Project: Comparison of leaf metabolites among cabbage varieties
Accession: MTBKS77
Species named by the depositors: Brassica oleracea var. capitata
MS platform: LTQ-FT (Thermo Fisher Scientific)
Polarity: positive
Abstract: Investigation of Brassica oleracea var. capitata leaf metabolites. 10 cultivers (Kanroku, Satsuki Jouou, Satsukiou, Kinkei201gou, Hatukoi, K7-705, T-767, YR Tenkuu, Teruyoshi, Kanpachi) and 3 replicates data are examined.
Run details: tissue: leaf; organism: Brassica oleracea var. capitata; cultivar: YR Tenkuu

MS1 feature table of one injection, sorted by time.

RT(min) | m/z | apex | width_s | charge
44.92 | 776.539 | 1.9e4 | 58 | -
44.92 | 565.350 | 9.1e3 | 8 | -
44.92 | 610.210 | 4.6e3 | 12 | -
44.95 | 381.035 | 3.6e4 | 17 | -
44.95 | 382.029 | 3.2e4 | 17 | -
44.95 | 959.570 | 1.9e4 | 23 | -
44.95 | 694.452 | 1.2e4 | 17 | -
44.98 | 327.271 | 2.3e4 | 13 | -
45.01 | 556.172 | 1.3e4 | 21 | -
45.01 | 613.458 | 1.3e4 | 37 | -
45.01 | 657.268 | 7.0e3 | 8 | -
45.04 | 382.020 | 7.6e3 | 23 | -
45.04 | 554.156 | 6.8e3 | 19 | -
45.07 | 614.485 | 3.9e4 | 62 | -
45.07 | 775.536 | 3.5e4 | 68 | -
45.07 | 379.044 | 1.3e4 | 17 | -
45.11 | 937.588 | 2.3e4 | 62 | 1
45.11 | 1105.668 | 8.7e3 | 41 | -
45.14 | 1218.775 | 1.4e4 | 21 | -
45.14 | 695.464 | 1.1e4 | 31 | -
45.14 | 235.165 | 1.0e4 | 8 | -
45.17 | 1104.704 | 1.2e4 | 25 | -
45.17 | 1140.573 | 1.0e4 | 58 | -
45.21 | 327.271 | 2.3e4 | 12 | -
45.21 | 309.997 | 2.2e4 | 19 | -
45.21 | 359.753 | 1.3e4 | 14 | -
45.24 | 664.418 | 1.6e4 | 91 | -
45.24 | 915.604 | 1.6e4 | 45 | -
45.24 | 376.021 | 1.3e4 | 16 | -
45.24 | 733.465 | 1.2e4 | 19 | -
45.24 | 1101.633 | 1.1e4 | 18 | -
45.24 | 613.495 | 9.1e3 | 54 | -
45.27 | 383.367 | 1.6e4 | 43 | -
45.27 | 537.149 | 1.6e4 | 14 | -
45.27 | 610.296 | 1.4e4 | 12 | -
45.27 | 1123.824 | 7.9e3 | 18 | -
45.27 | 716.584 | 4.7e3 | 12 | -
45.30 | 235.165 | 1.3e4 | 12 | -
45.30 | 1119.648 | 1.2e4 | 68 | -
45.30 | 756.517 | 9.2e3 | 12 | -
